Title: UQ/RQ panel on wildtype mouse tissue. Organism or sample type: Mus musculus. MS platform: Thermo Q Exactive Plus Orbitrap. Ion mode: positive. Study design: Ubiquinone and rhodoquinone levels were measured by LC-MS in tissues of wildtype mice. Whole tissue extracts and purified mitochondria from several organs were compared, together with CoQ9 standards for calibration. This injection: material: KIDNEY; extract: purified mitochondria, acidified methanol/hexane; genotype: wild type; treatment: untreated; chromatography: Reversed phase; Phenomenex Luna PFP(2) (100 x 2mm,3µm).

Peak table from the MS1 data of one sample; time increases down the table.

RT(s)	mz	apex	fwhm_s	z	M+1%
612	868.457	5.8e4	6	-	-
612	842.593	4.4e4	4	-	-
612	941.478	8.8e4	2	-	-
612	858.502	6.9e4	1	-	-
612	774.831	4.8e4	25	-	-
612	862.458	3.6e4	1	-	-
612	949.503	3.6e4	1	-	-
612	830.555	1.1e5	3	-	-
612	822.629	1.1e5	2	-	-
612	766.762	8.0e4	25	-	-
612	890.581	7.1e4	24	-	-
612	878.580	6.4e4	4	-	-
612	880.585	6.1e4	2	-	-
612	844.521	5.3e4	1	-	-
612	734.776	4.8e4	26	-	-
612	863.569	4.7e4	2	-	-
612	859.527	1.4e5	48	-	-
612	822.613	9.8e4	1	-	-
612	803.474	4.1e4	2	-	-
612	755.565	3.9e4	3	-	-
613	734.839	4.3e4	60	-	-
613	858.492	7.6e4	7	-	-
613	934.533	4.5e4	5	-	-
613	806.692	4.2e4	29	-	-
613	861.530	4.1e4	1	-	-
613	857.575	3.5e4	2	-	-
613	802.446	4.7e4	1	-	-
613	890.450	4.5e4	1	-	-
613	870.447	3.7e4	1	-	-
613	719.548	4.1e4	7	-	-
613	824.447	8.4e4	16	-	-
613	754.567	7.5e4	5	-	-
613	880.609	7.0e4	1	-	-
613	822.455	6.4e4	13	-	-
613	943.477	4.7e4	2	-	-
613	848.460	4.5e4	15	-	-
613	865.447	4.2e4	1	-	-
614	706.542	8.1e4	3	-	-
614	771.612	3.6e4	4	-	-
614	859.525	1.3e5	1	-	-
614	927.535	3.8e4	1	-	-
614	865.444	3.9e4	5	-	-
614	944.482	3.9e4	2	-	-
614	925.522	5.2e4	1	-	-
614	740.736	4.2e4	3	-	-
614	890.435	3.6e4	3	-	-
614	853.552	4.2e4	1	-	-
614	830.580	1.3e5	2	-	-
614	706.551	8.3e4	5	-	-
614	913.564	5.6e4	19	-	-
614	943.493	5.5e4	1	-	-
614	803.461	3.6e4	2	-	-
615	844.505	4.9e4	2	-	-
615	753.551	6.2e4	3	-	-
615	830.425	3.5e4	4	-	-
615	907.595	9.6e4	54	-	-
615	799.664	8.4e4	1	-	-
615	854.548	4.6e4	1	-	-
615	863.569	4.4e4	4	-	-
616	840.438	5.5e4	8	-	-
616	875.723	4.7e4	34	-	-
616	926.533	4.2e4	2	-	-
616	802.449	4.8e4	2	-	-
616	799.534	3.6e4	5	-	-
616	940.458	3.8e4	2	-	-
616	943.478	4.4e4	3	-	-
616	856.427	3.8e4	5	-	-
616	857.575	3.7e4	1	-	-
616	770.514	1.4e5	2	-	-
616	830.555	9.5e4	2	-	-
616	880.611	7.2e4	2	-	-
616	858.503	6.8e4	1	-	-
617	822.614	1.1e5	5	-	-
617	754.561	7.3e4	5	-	-
617	934.531	4.5e4	3	-	-
617	842.592	3.7e4	3	-	-
617	892.489	4.9e4	4	-	-
618	858.492	7.5e4	2	-	-
618	830.580	1.2e5	4	-	-
618	864.446	5.5e4	3	-	-
618	943.495	5.3e4	1	-	-
618	880.584	6.0e4	2	-	-
618	832.237	5.1e4	30	-	-
618	881.498	4.9e4	1	-	-
618	874.468	7.1e4	7	-	-
618	868.458	6.2e4	9	-	-
618	834.239	4.0e4	8	-	-
618	943.476	4.3e4	2	-	-
618	858.733	4.0e4	31	-	-
619	801.682	1.3e5	54	-	-
619	844.514	4.5e4	1	-	-
619	771.611	3.7e4	3	-	-
619	654.549	3.6e4	5	-	-
619	881.482	4.1e4	1	-	-
619	860.522	1.1e5	20	-	-
619	753.557	6.3e4	3	-	-
619	842.595	3.7e4	2	-	-
619	874.722	8.5e4	11	-	-
619	892.486	4.7e4	2	-	-
619	924.738	7.7e4	54	-	-
619	861.530	5.1e4	3	-	-
620	950.750	4.3e4	59	-	-
620	802.449	4.2e4	1	-	-
620	766.246	4.3e4	3	-	-
620	880.609	7.3e4	4	-	-
620	864.451	3.9e4	2	-	-
621	830.555	9.8e4	3	-	-
621	799.678	8.6e4	5	-	-
621	824.608	3.8e4	2	-	-
621	863.566	4.5e4	2	-	-
621	848.448	4.2e4	1	-	-
621	799.663	8.0e4	2	-	-
621	851.481	5.3e4	1	-	-
621	730.569	4.6e4	16	-	-
621	892.492	4.1e4	4	-	-
621	740.794	3.9e4	2	-	-
621	753.552	6.3e4	4	-	-
621	934.546	5.5e4	4	-	-
622	913.591	5.4e4	3	-	-
622	747.502	5.0e4	2	-	-
622	755.558	4.7e4	3	-	-
622	637.518	4.2e4	6	-	-
622	880.583	6.5e4	1	-	-
622	864.445	3.8e4	2	-	-
622	824.604	3.6e4	5	-	-
622	801.548	3.6e4	2	-	-
622	763.500	9.5e4	4	-	-
622	841.438	4.0e4	5	-	-
622	798.534	9.1e4	12	-	-
622	943.494	4.7e4	1	-	-
623	852.562	8.8e4	40	-	-
623	863.566	4.6e4	3	-	-
623	824.456	8.0e4	1	-	-
623	934.532	5.7e4	2	1	50
623	820.454	5.1e4	2	-	-
623	840.419	5.0e4	1	-	-
623	740.795	3.6e4	1	-	-
623	854.547	5.3e4	6	-	-
623	844.510	4.4e4	2	-	-
623	801.541	3.5e4	3	-	-
623	865.436	4.3e4	1	-	-
624	770.515	1.2e5	2	-	-
624	858.488	7.6e4	5	-	-
624	799.677	8.8e4	6	-	-
624	800.543	6.4e4	11	-	-
624	881.497	4.2e4	8	-	-
624	845.537	3.9e4	3	-	-
624	842.588	3.6e4	1	-	-
624	848.604	4.0e4	19	-	-
624	760.696	3.9e4	34	-	-
624	771.610	3.9e4	2	-	-
624	706.539	7.4e4	2	-	-
624	824.449	1.0e5	3	-	-
624	868.448	4.7e4	1	-	-
625	770.585	1.0e5	10	-	-
625	833.237	4.1e4	43	-	-
625	943.477	4.6e4	5	-	-
625	926.540	4.2e4	8	-	-
625	820.458	5.0e4	14	-	-
626	851.486	5.4e4	14	-	-
626	861.533	4.6e4	3	-	-
626	868.458	5.5e4	3	-	-
626	802.451	3.7e4	2	-	-
626	799.664	7.6e4	1	-	-
626	934.533	4.5e4	2	-	-
626	825.457	4.9e4	19	-	-
626	763.499	8.3e4	1	-	-
626	913.593	5.6e4	2	-	-
626	934.549	4.9e4	1	-	-
626	913.561	4.6e4	2	-	-
626	884.525	8.4e4	5	-	-
627	892.490	4.3e4	8	-	-
627	719.538	5.6e4	21	-	-
627	766.246	4.1e4	3	-	-
627	771.492	6.5e4	1	-	-
627	840.422	4.9e4	2	-	-
627	942.479	5.7e4	15	1	83
627	845.537	4.8e4	2	-	-
627	707.542	3.8e4	4	-	-
627	830.579	1.1e5	8	-	-
627	706.549	9.2e4	3	-	-
627	874.467	7.0e4	10	-	-
628	858.490	8.6e4	5	-	-
628	854.558	4.6e4	1	-	-
628	766.246	4.2e4	7	-	-
628	840.439	4.2e4	12	-	-
628	908.610	3.7e4	2	-	-
628	879.567	3.6e4	2	-	-
628	943.496	4.9e4	2	-	-
628	934.534	4.7e4	2	-	-
628	824.450	8.8e4	4	-	-
628	925.518	4.8e4	1	-	-
628	766.642	1.0e5	6	-	-
628	868.459	5.6e4	4	-	-
628	799.536	3.8e4	2	-	-
628	770.515	9.5e4	1	-	-
628	845.554	4.8e4	1	-	-
629	824.604	3.8e4	6	-	-
629	880.609	7.6e4	8	-	-
629	944.480	4.0e4	18	-	-
629	799.678	8.1e4	10	-	-
629	771.610	4.0e4	3	-	-
629	770.497	9.6e4	2	-	-
629	842.454	3.8e4	4	-	-
629	763.597	9.0e4	36	-	-
629	853.551	3.7e4	1	-	-
629	882.486	7.9e4	28	-	-
629	854.549	4.8e4	5	-	-
630	861.549	5.0e4	2	-	-
630	845.541	4.6e4	1	-	-
630	771.509	4.4e4	7	-	-
630	881.482	3.7e4	1	-	-
631	770.585	1.1e5	7	-	-
631	934.544	5.6e4	13	-	-
631	826.550	3.7e4	1	-	-
631	881.493	3.7e4	1	-	-
631	797.532	9.7e4	3	-	-
631	880.581	6.5e4	2	-	-
631	823.628	4.1e4	1	-	-
632	770.513	9.4e4	2	-	-
632	926.534	3.8e4	1	-	-
632	875.483	4.8e4	19	-	-
632	868.453	4.7e4	1	-	-
632	822.628	9.9e4	9	-	-
632	824.446	8.0e4	3	-	-
632	771.492	5.0e4	1	-	-
632	943.481	4.5e4	4	-	-
632	862.615	3.7e4	2	-	-
632	706.562	6.0e4	1	-	-
632	861.547	4.9e4	1	-	-
632	880.606	7.5e4	1	-	-
632	845.541	3.9e4	2	-	-
633	799.663	8.4e4	2	-	-
633	763.498	8.3e4	16	-	-
633	707.545	4.2e4	5	-	-
633	832.235	3.9e4	4	2	51
633	908.611	3.5e4	2	-	-
633	845.559	5.7e4	3	-	-
633	770.515	8.9e4	2	-	-
633	805.571	8.8e4	24	-	-
633	879.576	4.1e4	3	-	-
633	881.501	3.9e4	4	-	-
634	907.626	9.1e4	1	-	-
634	854.548	4.1e4	3	-	-
634	880.607	8.8e4	3	-	-
634	706.543	7.1e4	1	-	-
634	861.534	4.9e4	2	-	-
634	927.537	3.6e4	1	-	-
634	789.665	7.1e4	71	-	-
634	771.491	5.0e4	2	-	-
634	864.446	3.7e4	2	-	-
634	890.577	5.5e4	5	-	-
635	861.552	5.3e4	1	-	-
635	766.642	8.8e4	1	-	-
635	913.563	5.2e4	1	-	-
635	724.631	6.9e4	53	-	-
635	706.541	5.8e4	1	-	-
635	879.566	3.7e4	4	-	-
635	762.476	8.8e4	1	-	-
635	797.528	7.7e4	1	-	-
635	824.441	7.2e4	10	-	-
635	926.541	4.3e4	4	-	-
635	771.604	4.4e4	8	-	-
635	857.493	3.6e4	1	-	-
635	842.456	3.6e4	3	-	-
635	746.495	1.5e5	36	-	-
635	858.490	8.2e4	9	-	-
635	943.476	5.1e4	6	1	69
635	816.696	4.6e4	4	-	-
635	771.506	4.5e4	3	-	-
635	842.590	4.0e4	5	-	-
636	913.590	5.4e4	1	1	52
636	853.551	3.5e4	6	-	-
636	770.585	1.1e5	7	-	-
636	798.531	7.7e4	17	-	-
636	724.792	4.8e4	52	-	-
636	912.739	3.6e4	23	-	-
636	856.571	5.6e4	2	-	-
636	842.461	3.6e4	1	-	-
636	862.617	3.5e4	3	-	-
636	912.556	1.2e5	1	-	-
637	719.538	4.6e4	1	-	-
637	822.457	3.8e4	16	-	-
637	874.469	6.5e4	11	-	-
637	882.480	6.7e4	1	-	-
637	861.541	6.5e4	6	-	-
637	926.538	3.8e4	1	-	-
637	826.552	3.6e4	2	-	-
637	854.557	4.7e4	2	-	-
637	734.777	4.0e4	29	-	-
637	766.246	3.6e4	3	-	-
637	881.497	4.4e4	1	-	-
637	890.605	5.9e4	1	-	-
637	925.518	4.9e4	1	-	-
637	707.543	3.5e4	1	-	-
638	842.444	4.5e4	2	-	-
638	854.553	4.2e4	1	-	-
639	719.541	4.7e4	20	-	-
639	943.488	4.6e4	2	-	-
639	797.512	8.6e4	4	-	-
639	832.253	5.1e4	2	-	-
639	730.575	4.1e4	2	-	-
639	931.521	3.6e4	2	-	-
639	796.590	1.2e5	1	-	-
639	892.494	4.7e4	5	-	-
640	856.569	6.4e4	18	-	-
640	926.551	3.6e4	2	-	-
640	740.621	4.2e4	6	-	-
640	844.508	3.6e4	2	-	-
640	706.542	5.7e4	2	-	-
640	854.543	4.2e4	2	-	-
640	940.465	3.9e4	13	-	-
641	868.467	4.9e4	12	-	-
641	771.506	4.2e4	13	-	-
641	825.450	4.2e4	1	-	-
641	799.666	6.9e4	1	-	-
641	831.556	4.7e4	24	-	-
641	825.459	4.1e4	3	-	-
641	848.604	3.9e4	10	-	-
641	874.729	6.8e4	1	-	-
641	880.581	5.8e4	2	-	-
641	853.545	3.5e4	1	-	-
641	851.480	5.4e4	14	-	-
641	892.507	4.7e4	1	-	-
641	832.253	4.6e4	1	-	-
642	845.559	6.3e4	6	-	-
642	879.586	4.7e4	2	-	-
642	856.479	4.4e4	2	-	-
642	797.519	8.0e4	7	-	-
642	934.529	4.6e4	1	-	-
642	842.440	4.9e4	1	-	-
642	864.450	4.1e4	11	1	78
643	799.677	7.0e4	5	-	-
643	942.479	6.0e4	16	1	78
643	706.539	5.6e4	1	-	-
643	842.459	3.7e4	5	-	-
643	890.579	6.1e4	10	-	-
643	602.520	1.2e5	53	-	-
643	861.549	6.1e4	1	-	-
643	913.564	5.3e4	8	-	-
643	868.464	4.4e4	1	-	-
643	832.253	4.9e4	2	-	-
643	852.553	5.9e4	3	-	-
644	824.452	8.0e4	2	-	-
644	879.564	4.4e4	2	-	-
644	863.568	4.6e4	7	-	-
644	830.577	1.2e5	17	-	-
644	925.514	4.9e4	1	-	-
644	770.582	1.1e5	7	-	-
644	966.475	3.9e4	25	-	-
644	760.696	3.6e4	3	-	-
644	926.547	4.6e4	8	-	-
644	862.617	3.9e4	3	-	-
644	842.591	3.5e4	3	-	-
645	934.544	5.1e4	17	-	-
645	824.439	7.4e4	1	-	-
645	890.447	3.7e4	2	-	-
645	840.587	7.7e4	51	-	-
645	925.737	4.1e4	33	-	-
645	863.559	3.7e4	1	-	-
645	845.557	5.9e4	3	-	-
645	724.733	4.8e4	1	-	-
645	893.512	3.9e4	1	-	-
646	884.527	8.9e4	21	-	-
646	869.556	3.5e4	3	-	-
646	824.454	8.4e4	3	-	-
646	826.463	4.2e4	2	-	-
646	913.594	5.6e4	1	-	-
646	863.571	4.0e4	1	-	-
646	874.465	5.4e4	2	-	-
646	893.503	3.8e4	1	-	-
646	766.246	3.7e4	13	-	-
647	763.516	7.5e4	3	-	-
647	816.696	4.6e4	34	-	-
647	879.584	5.2e4	2	-	-
647	831.710	4.1e4	1	-	-
647	939.459	3.8e4	11	-	-
647	706.542	5.9e4	2	-	-
647	861.539	6.1e4	5	-	-
647	858.490	8.9e4	11	-	-
648	942.482	6.1e4	7	-	-
648	725.632	4.0e4	49	-	-
648	913.565	5.1e4	4	-	-
648	831.709	4.4e4	1	-	-
648	926.536	3.8e4	2	-	-
648	861.553	5.8e4	2	-	-
648	875.481	3.8e4	7	-	-
648	799.676	6.7e4	2	-	-
648	890.606	6.7e4	3	-	-
648	771.606	3.6e4	6	-	-
649	934.531	4.2e4	1	-	-
649	852.547	5.1e4	1	-	-
649	832.251	4.6e4	2	-	-
649	862.610	3.7e4	1	-	-
649	747.500	8.0e4	26	-	-
649	892.509	4.6e4	1	-	-
649	771.603	3.8e4	3	-	-
649	822.627	8.8e4	10	-	-
649	940.473	3.9e4	2	-	-
649	706.550	5.5e4	1	-	-
